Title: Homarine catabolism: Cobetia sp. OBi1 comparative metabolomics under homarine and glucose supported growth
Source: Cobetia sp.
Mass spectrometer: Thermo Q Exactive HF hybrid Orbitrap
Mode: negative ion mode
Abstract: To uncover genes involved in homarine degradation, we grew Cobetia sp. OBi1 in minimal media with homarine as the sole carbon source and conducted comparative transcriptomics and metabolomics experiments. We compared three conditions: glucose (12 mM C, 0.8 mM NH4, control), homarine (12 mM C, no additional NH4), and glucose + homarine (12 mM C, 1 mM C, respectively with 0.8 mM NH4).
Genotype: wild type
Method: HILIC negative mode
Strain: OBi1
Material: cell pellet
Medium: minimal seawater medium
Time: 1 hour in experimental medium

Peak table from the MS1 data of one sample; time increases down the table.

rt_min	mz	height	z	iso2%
13.72	94.992	6.3e4	-	-
13.72	338.067	5.8e4	-	-
13.72	210.931	4.9e4	-	-
13.72	116.034	3.7e4	-	-
13.72	139.050	3.7e4	-	-
13.72	94.996	2.7e4	-	-
13.73	158.934	8.6e4	-	-
13.75	69.008	5.4e4	-	-
13.75	140.046	4.0e4	-	-
13.75	146.054	3.0e4	-	-
13.75	165.040	3.0e4	-	-
13.77	184.985	2.0e5	-	-
13.77	252.915	1.6e5	-	-
13.77	336.859	8.0e4	-	-
13.77	76.003	7.5e4	-	-
13.77	238.891	5.9e4	-	-
13.77	115.014	5.0e4	-	-
13.77	143.915	3.3e4	-	-
13.78	409.001	1.8e5	-	-
13.78	282.953	1.3e5	-	-
13.78	138.970	1.2e5	-	-
13.78	107.024	1.0e5	-	-
13.78	101.034	4.2e4	-	-
13.78	164.046	4.0e4	-	-
13.87	198.927	2.5e5	-	-
13.87	116.933	2.1e5	-	-
13.87	72.008	2.0e5	-	-
13.87	92.050	2.0e5	-	-
13.88	195.634	1.7e5	-	-
13.90	196.885	2.3e5	-	-
13.90	63.999	1.9e5	-	-
13.90	61.027	1.7e5	-	-
13.92	163.062	2.3e5	-	-
13.92	227.103	2.3e5	-	-
13.92	178.912	2.0e5	-	-
13.92	157.051	1.9e5	-	-
13.93	61.009	2.5e5	-	-
13.93	101.060	2.4e5	-	-
13.93	194.877	1.6e5	-	-
13.97	86.024	2.5e5	-	-
13.97	125.899	1.9e5	-	-
13.98	138.019	1.8e5	-	-
14.02	121.028	2.5e5	-	-
14.02	218.905	2.1e5	-	-
14.02	249.977	1.9e5	-	-
14.03	96.870	2.1e5	-	-
14.03	145.013	1.6e5	-	-
14.05	136.939	1.8e5	-	-
14.05	61.986	1.5e5	-	-
14.05	61.027	1.2e5	-	-
14.05	157.011	1.2e5	-	-
14.08	114.019	1.3e5	-	-
14.10	61.998	2.4e5	-	-
14.10	171.067	2.0e5	-	-
14.10	108.019	1.3e5	-	-
14.10	138.984	1.2e5	-	-
14.12	148.112	1.0e5	-	-
14.12	178.912	5.8e4	-	-
14.13	61.009	8.2e4	-	-
14.13	159.011	6.4e4	-	-
14.15	143.107	1.2e5	-	-
14.15	339.904	1.1e5	-	-
14.15	129.038	8.4e4	-	-
14.15	67.029	8.2e4	-	-
14.15	134.915	7.0e4	-	-
14.15	127.050	6.1e4	-	-
14.17	107.043	2.2e5	-	-
14.17	95.024	1.6e5	-	-
14.17	61.009	7.8e4	-	-
14.17	506.969	6.4e4	-	-
14.19	175.936	4.8e4	-	-
14.21	259.840	2.1e5	-	-
14.21	371.538	1.3e5	-	-
14.21	189.088	8.1e4	-	-
14.21	744.084	7.3e4	-	-
14.21	176.932	5.0e4	-	-
14.21	227.201	3.1e4	-	-
14.21	125.023	2.9e4	-	-
14.23	409.001	1.7e5	-	-
14.23	122.526	7.9e4	-	-
14.23	282.953	6.9e4	-	-
14.24	264.943	1.8e5	-	-
14.24	528.950	6.9e4	-	-
14.26	294.993	1.4e5	-	-
14.26	252.915	1.4e5	-	-
14.26	336.859	9.6e4	-	-
14.26	184.985	8.8e4	-	-
14.26	535.085	3.8e4	-	-
14.28	61.002	1.6e5	-	-
14.28	78.958	1.3e5	-	-
14.28	166.974	1.2e5	-	-
14.28	228.051	1.1e5	-	-
14.28	259.023	8.0e4	-	-
14.28	348.903	5.7e4	-	-
14.28	293.997	4.8e4	-	-
14.28	314.865	3.7e4	-	-
14.28	153.030	3.6e4	-	-
14.30	238.891	8.2e4	-	-
14.30	149.008	5.8e4	-	-
14.30	216.897	3.4e4	-	-
14.31	132.029	4.9e4	-	-
14.31	116.071	3.5e4	-	-
14.31	358.840	3.2e4	-	-
14.31	160.949	3.1e4	-	-
14.33	131.035	2.2e5	-	-
14.33	130.040	2.0e5	-	-
14.33	89.013	6.7e4	-	-
14.33	161.082	4.5e4	-	-
14.33	160.062	3.9e4	-	-
14.33	188.057	3.6e4	-	-
14.33	123.008	3.4e4	-	-
14.33	164.082	3.4e4	-	-
14.33	142.040	3.2e4	-	-
14.33	134.046	3.1e4	-	-
14.33	102.019	2.9e4	-	-
14.35	146.045	1.3e5	-	-
14.35	66.009	1.1e5	-	-
14.35	299.089	7.4e4	-	-
14.35	187.062	6.9e4	-	-
14.35	215.082	3.2e4	-	-
14.37	134.894	1.6e5	-	-
14.37	146.024	1.0e5	-	-
14.37	133.013	5.6e4	-	-
14.37	260.874	4.5e4	-	-
14.37	147.029	4.3e4	-	-
14.37	94.037	3.7e4	-	-
14.37	156.996	3.4e4	-	-
14.37	325.184	3.2e4	-	-
14.37	124.039	3.2e4	-	-
14.37	93.018	3.0e4	-	-
14.37	141.066	2.9e4	-	-
14.39	372.971	6.6e4	-	-
14.39	212.989	6.0e4	-	-
14.39	195.051	5.8e4	-	-
14.39	224.906	5.0e4	-	-
14.39	216.918	3.6e4	-	-
14.40	158.934	1.1e5	-	-
14.40	61.036	5.5e4	-	-
14.40	203.093	2.8e4	-	-
14.42	122.035	1.7e5	-	-
14.42	61.998	1.0e5	-	-
14.42	189.078	9.6e4	-	-
14.42	172.062	7.3e4	-	-
14.42	119.024	6.7e4	-	-
14.42	173.083	5.6e4	-	-
14.42	231.000	4.0e4	-	-
14.44	157.051	1.7e5	-	-
14.44	133.051	1.6e5	-	-
14.44	90.009	1.4e5	-	-
14.44	61.115	1.2e5	-	-
14.44	177.078	1.0e5	-	-
14.44	149.046	8.4e4	-	-
14.44	129.091	7.0e4	-	-
14.44	190.073	6.8e4	-	-
14.44	166.061	5.2e4	-	-
14.44	183.067	5.0e4	-	-
14.44	120.019	5.0e4	-	-
14.44	201.078	4.9e4	-	-
14.44	135.030	4.3e4	-	-
14.44	235.121	4.1e4	-	-
14.44	275.018	3.4e4	-	-
14.46	117.928	2.5e5	-	-
14.46	61.001	2.3e5	-	-
14.46	195.905	1.8e5	-	-
14.46	126.991	7.6e4	-	-
14.46	276.973	5.4e4	-	-
14.46	91.039	2.7e4	-	-
14.47	237.124	6.9e4	-	-
14.47	93.018	3.1e4	-	-
14.49	189.040	4.0e4	-	-
14.51	99.925	1.1e5	-	-
14.51	116.024	8.8e4	-	-
14.51	160.051	8.5e4	-	-
14.51	185.083	6.0e4	-	-
14.51	129.018	6.0e4	-	-
14.51	184.062	5.8e4	-	-
14.51	171.019	5.0e4	-	-
14.51	216.089	4.7e4	-	-
14.51	135.055	4.3e4	-	-
14.51	200.057	3.0e4	-	-
14.53	118.926	7.7e4	-	-
14.53	196.903	5.3e4	-	-
14.53	290.968	3.9e4	-	-
14.53	139.975	3.3e4	-	-
14.53	97.028	3.1e4	-	-
14.53	63.961	2.9e4	-	-
14.55	192.911	6.4e4	-	-
14.55	274.897	3.2e4	-	-
14.55	325.184	2.7e4	-	-
14.57	166.054	1.5e5	-	-
14.57	114.933	1.4e5	-	-
14.57	173.009	8.5e4	-	-
14.57	98.035	3.7e4	-	-
14.57	219.175	3.5e4	-	-
14.57	314.889	2.8e4	-	-
14.58	273.883	5.8e4	-	-
14.58	350.861	4.5e4	-	-
14.58	61.009	4.4e4	-	-
14.60	169.098	2.9e4	-	-
14.60	227.202	2.7e4	-	-
14.62	74.993	1.9e5	-	-
14.64	122.035	1.9e5	-	-
14.64	90.009	1.1e5	-	-
14.64	116.024	8.2e4	-	-
14.64	228.089	4.0e4	-	-
14.64	183.067	3.6e4	-	-
14.66	274.881	3.3e4	-	-
14.66	118.932	2.7e4	-	-
14.66	311.169	2.7e4	-	-
14.67	442.017	7.8e4	-	-
14.67	155.946	3.4e4	-	-
14.67	94.994	2.7e4	-	-
14.69	165.040	3.8e4	-	-
14.73	152.035	2.8e4	-	-
14.75	114.935	2.0e5	-	-
14.75	175.024	8.2e4	-	-
14.75	92.020	2.8e4	-	-
14.77	160.892	8.8e4	-	-
14.78	316.847	2.9e4	-	-
14.80	159.893	8.4e4	-	-
14.80	156.894	7.6e4	-	-
14.80	161.893	5.2e4	-	-
14.80	158.892	5.1e4	-	-
14.80	164.895	4.6e4	-	-
14.82	240.871	1.7e5	-	-
14.82	238.870	1.2e5	-	-
14.82	234.872	1.1e5	-	-
14.82	242.873	7.5e4	-	-
14.82	61.009	3.7e4	-	-
14.82	246.930	3.1e4	-	-
14.82	102.019	2.9e4	-	-
14.84	239.871	8.3e4	-	-
14.84	236.870	7.8e4	-	-
14.84	209.009	4.4e4	-	-
14.84	318.848	4.0e4	-	-
14.84	142.050	2.9e4	-	-
14.86	194.927	1.6e5	-	-
14.86	215.083	2.7e4	-	-
14.87	61.027	5.4e4	-	-
14.87	728.229	2.7e4	-	-
14.89	162.893	1.3e5	-	-
14.89	90.009	9.9e4	-	-
14.89	386.034	5.5e4	-	-
14.89	158.046	4.5e4	-	-
14.89	201.078	4.3e4	-	-
14.89	127.896	4.2e4	-	-
14.89	156.996	2.9e4	-	-
14.89	63.961	2.8e4	-	-
14.89	140.993	2.7e4	-	-
14.89	135.030	2.7e4	-	-
14.91	122.035	1.7e5	-	-
14.91	160.062	3.2e4	-	-
14.94	188.057	3.1e4	-	-
14.94	183.067	3.0e4	-	-
14.96	237.871	1.1e5	-	-
15.02	114.935	2.1e5	-	-
15.07	121.043	3.2e4	-	-
15.11	152.034	2.9e4	-	-
15.13	118.950	3.4e4	-	-
15.14	216.909	2.3e5	-	-
15.14	136.891	2.1e5	-	-
15.14	267.072	1.6e5	-	-
15.14	61.017	1.5e5	-	-
15.14	97.958	1.2e5	-	-
15.14	98.963	1.1e5	-	-
15.14	61.115	1.1e5	-	-
15.14	270.926	7.9e4	-	-
15.14	174.937	7.9e4	-	-
15.14	78.918	6.9e4	-	-
15.14	143.915	5.7e4	-	-
15.14	141.066	5.5e4	-	-
15.14	196.885	5.0e4	-	-
15.14	336.859	3.6e4	-	-
15.16	91.039	2.9e4	-	-
15.18	74.993	1.7e5	-	-
15.20	183.004	2.8e4	-	-
15.21	117.091	3.2e4	-	-
15.25	98.966	1.4e5	-	-
15.29	61.998	8.3e4	-	-
15.30	143.107	1.1e5	-	-
15.32	320.896	3.6e4	-	-
15.32	178.903	3.4e4	-	-
15.34	290.894	3.7e4	-	-
15.36	61.036	4.8e4	-	-
15.36	75.993	3.3e4	-	-
15.39	198.954	5.9e4	-	-
15.41	230.151	2.4e5	-	-
15.41	61.009	4.2e4	-	-
15.43	579.027	2.3e5	-	-
15.43	122.035	1.4e5	-	-
15.47	289.010	4.8e4	-	-
15.49	580.031	4.2e4	-	-
15.50	74.993	2.2e5	-	-
15.50	151.039	2.8e4	-	-
15.52	231.154	3.5e4	-	-
15.54	152.034	3.1e4	-	-
15.54	191.057	2.9e4	-	-
15.56	122.035	1.8e5	-	-
15.56	523.168	5.4e4	-	-
15.56	135.030	3.5e4	-	-
15.56	146.054	3.0e4	-	-
15.56	274.881	2.9e4	-	-
15.61	142.040	2.8e4	-	-
15.63	74.993	1.6e5	-	-
15.63	98.966	1.4e5	-	-
15.63	76.987	1.3e5	-	-
15.65	165.077	4.3e4	-	-
15.67	120.030	2.9e4	-	-
15.67	221.154	2.9e4	-	-
15.68	74.993	1.9e5	-	-
15.68	113.035	1.2e5	-	-
15.68	68.024	6.0e4	-	-
15.68	93.020	5.3e4	-	-
15.68	107.037	3.4e4	-	-
15.68	264.094	3.1e4	-	-
15.70	158.016	6.4e4	-	-
15.70	103.039	5.3e4	-	-
15.70	139.975	3.2e4	-	-
15.70	78.972	2.8e4	-	-
15.70	135.035	2.7e4	-	-
15.72	98.966	1.6e5	-	-
15.72	224.102	7.5e4	-	-
15.72	227.106	5.4e4	-	-
15.74	122.035	1.8e5	-	-
15.74	215.009	7.7e4	-	-
15.74	146.097	4.2e4	-	-
15.74	63.961	3.2e4	-	-
15.74	258.081	3.0e4	-	-
15.74	136.891	2.8e4	-	-
15.75	99.044	3.6e4	-	-
15.75	174.067	3.5e4	-	-
15.77	212.018	7.6e4	-	-
15.77	61.027	6.3e4	-	-
15.77	61.005	3.6e4	-	-
15.77	140.993	3.2e4	-	-
15.79	61.017	1.4e5	-	-
15.79	157.011	6.4e4	-	-
15.79	227.202	3.1e4	-	-
15.79	182.931	2.9e4	-	-
15.79	185.010	2.9e4	-	-
15.79	233.155	2.8e4	-	-
15.82	118.950	3.6e4	-	-
15.84	178.902	3.0e4	-	-
15.86	123.055	1.4e5	-	-
15.86	147.067	9.8e4	-	-
15.86	135.030	3.4e4	-	-
15.86	225.089	3.3e4	-	-
15.86	176.082	2.7e4	-	-
15.86	174.078	2.7e4	-	-
15.88	61.001	2.2e5	-	-
15.88	206.163	5.4e4	-	-
15.88	104.024	4.6e4	-	-
15.88	170.027	2.7e4	-	-
15.89	98.966	1.1e5	-	-
15.89	61.009	5.1e4	-	-
15.89	123.008	2.7e4	-	-
15.91	216.089	4.6e4	-	-
15.91	227.110	3.7e4	-	-
15.91	160.062	2.9e4	-	-
15.93	185.083	2.9e4	-	-
15.97	94.037	3.4e4	-	-
15.97	300.980	2.8e4	-	-
16.00	98.966	1.2e5	-	-
16.00	61.017	9.4e4	-	-
16.00	94.994	2.9e4	-	-
16.02	320.896	4.0e4	-	-
16.02	219.175	3.0e4	-	-
16.04	336.899	6.2e4	-	-
16.04	165.040	3.7e4	-	-
16.05	61.004	3.0e4	-	-
16.07	258.921	5.4e4	-	-
16.07	150.030	4.7e4	-	-
16.09	122.035	2.1e5	-	-
16.09	184.062	4.3e4	-	-
16.09	119.060	3.9e4	-	-
16.09	210.078	3.1e4	-	-
16.09	215.082	2.7e4	-	-
16.13	209.009	1.3e5	-	-
16.13	165.019	7.8e4	-	-
16.16	92.020	2.7e4	-	-
16.20	61.009	6.9e4	-	-
16.20	117.091	2.7e4	-	-
16.22	93.019	5.3e4	-	-
16.22	151.062	2.8e4	-	-
16.23	120.056	2.6e5	-	-
16.23	121.051	1.8e5	-	-
16.23	107.043	1.7e5	-	-
16.23	97.040	1.7e5	-	-
16.23	123.055	1.7e5	-	-
16.23	85.028	9.9e4	-	-
16.23	149.046	9.5e4	-	-
16.23	147.067	9.4e4	-	-
16.23	65.997	8.0e4	-	-
16.23	96.056	7.5e4	-	-
16.23	212.132	7.5e4	-	-
16.23	160.051	6.5e4	-	-
16.23	146.035	6.4e4	-	-
16.23	160.062	4.1e4	-	-
16.23	96.019	3.9e4	-	-
16.23	191.057	3.8e4	-	-
